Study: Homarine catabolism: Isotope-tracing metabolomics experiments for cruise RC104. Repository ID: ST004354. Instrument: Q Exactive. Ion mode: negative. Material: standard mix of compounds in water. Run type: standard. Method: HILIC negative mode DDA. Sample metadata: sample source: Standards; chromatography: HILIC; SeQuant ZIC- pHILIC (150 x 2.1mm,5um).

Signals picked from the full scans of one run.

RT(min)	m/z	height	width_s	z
2.84	212.0189	2.3e4	10	-
2.84	100.0391	2.0e4	25	-
2.84	61.0254	1.6e4	20	-
2.84	162.0663	1.3e4	23	-
2.86	333.0614	4.3e4	23	-
2.86	117.9275	3.3e4	52	-
2.86	170.9960	1.6e4	44	-
2.86	115.0056	1.3e4	23	-
2.86	117.0909	1.2e4	86	-
2.88	61.0364	2.7e4	29	-
2.88	61.0039	1.7e4	38	-
2.88	212.3622	1.1e4	9	-
2.90	212.2386	2.0e4	13	-
2.92	171.1018	1.0e4	12	-
2.94	211.2796	4.9e4	21	-
2.94	61.0052	1.5e4	6	-
2.98	61.0360	3.4e4	18	-
2.98	61.0129	1.7e4	18	-
2.98	160.0143	1.4e4	36	-
3.00	95.0238	3.5e4	13	-
3.00	163.0616	3.0e4	21	-
3.03	131.0702	1.0e4	16	-
3.05	198.9538	1.6e4	49	-
3.05	229.0436	1.3e4	27	-
3.05	94.9920	9.8e3	14	-
3.07	158.9554	1.2e4	11	-
3.09	61.0183	6.1e4	7	-
3.09	211.9117	5.6e4	22	-
3.09	87.0074	1.1e4	19	-
3.11	145.0509	4.1e4	5	-
3.11	105.0446	4.0e4	7	-
3.11	120.0556	4.0e4	7	-
3.11	111.0552	3.9e4	7	-
3.11	65.0132	3.5e4	7	-
3.11	68.0129	3.4e4	12	-
3.11	148.0507	3.3e4	9	-
3.11	121.0508	2.8e4	7	-
3.11	138.0663	2.6e4	13	-
3.11	147.0666	2.5e4	12	-
3.11	108.0555	1.9e4	14	-
